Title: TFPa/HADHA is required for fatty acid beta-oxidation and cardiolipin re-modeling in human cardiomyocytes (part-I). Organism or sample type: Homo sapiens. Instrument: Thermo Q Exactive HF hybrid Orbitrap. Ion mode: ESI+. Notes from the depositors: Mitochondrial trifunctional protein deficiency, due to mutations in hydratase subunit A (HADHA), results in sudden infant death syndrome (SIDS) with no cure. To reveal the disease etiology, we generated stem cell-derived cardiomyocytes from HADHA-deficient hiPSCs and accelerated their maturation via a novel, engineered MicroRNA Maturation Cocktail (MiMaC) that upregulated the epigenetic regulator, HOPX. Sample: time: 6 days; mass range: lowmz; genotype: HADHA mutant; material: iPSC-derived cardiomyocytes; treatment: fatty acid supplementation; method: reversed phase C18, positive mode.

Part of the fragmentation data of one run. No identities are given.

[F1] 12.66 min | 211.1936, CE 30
88.112; 100.0

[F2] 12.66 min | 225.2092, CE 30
88.112; 22.0
102.128; 100.0

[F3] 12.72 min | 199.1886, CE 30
74.096; 2.5
100.076; 1.0
130.969; 0.9
199.189; 100.0

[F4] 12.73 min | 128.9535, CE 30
85.064; 1.6
87.055; 2.5
111.092; 14.5
112.099; 10.3
128.953; 100.0

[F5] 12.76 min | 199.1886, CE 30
74.096; 2.1
100.076; 0.8
199.189; 100.0

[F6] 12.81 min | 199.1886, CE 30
74.096; 2.2
100.076; 1.0
199.189; 100.0

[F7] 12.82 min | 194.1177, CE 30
98.060; 5.7
135.044; 34.4
194.120; 100.0

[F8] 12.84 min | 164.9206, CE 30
78.083; 4.0
107.061; 16.0
137.060; 3.8
148.087; 37.1
164.918; 100.0

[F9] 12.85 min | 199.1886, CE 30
74.096; 2.1
100.076; 1.2
199.189; 100.0

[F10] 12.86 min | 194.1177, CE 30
98.060; 9.1
135.044; 37.6
194.120; 100.0

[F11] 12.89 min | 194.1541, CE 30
98.060; 1.3
135.044; 7.4
194.154; 100.0

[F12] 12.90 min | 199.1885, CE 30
74.097; 2.4
100.076; 0.9
199.189; 100.0

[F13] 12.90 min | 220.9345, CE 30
70.616; 2.1
76.871; 2.3
84.959; 3.4
90.977; 100.0
93.821; 2.1
139.455; 2.5
218.991; 4.8

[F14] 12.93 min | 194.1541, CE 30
98.060; 1.4
135.044; 6.4
194.154; 100.0

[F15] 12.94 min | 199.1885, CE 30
74.096; 2.3
199.189; 100.0

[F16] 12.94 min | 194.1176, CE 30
98.060; 8.5
135.044; 35.1
194.120; 100.0

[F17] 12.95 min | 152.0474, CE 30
109.090; 1.1
152.047; 100.0

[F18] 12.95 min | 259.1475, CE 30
80.948; 96.8
83.005; 52.2
218.997; 100.0

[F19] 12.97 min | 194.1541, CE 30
98.060; 1.4
135.044; 6.7
194.154; 100.0

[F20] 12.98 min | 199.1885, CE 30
74.096; 2.3
100.075; 1.1
199.189; 100.0

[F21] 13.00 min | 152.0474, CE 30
124.076; 1.3
124.087; 2.0
135.012; 1.2
152.047; 100.0
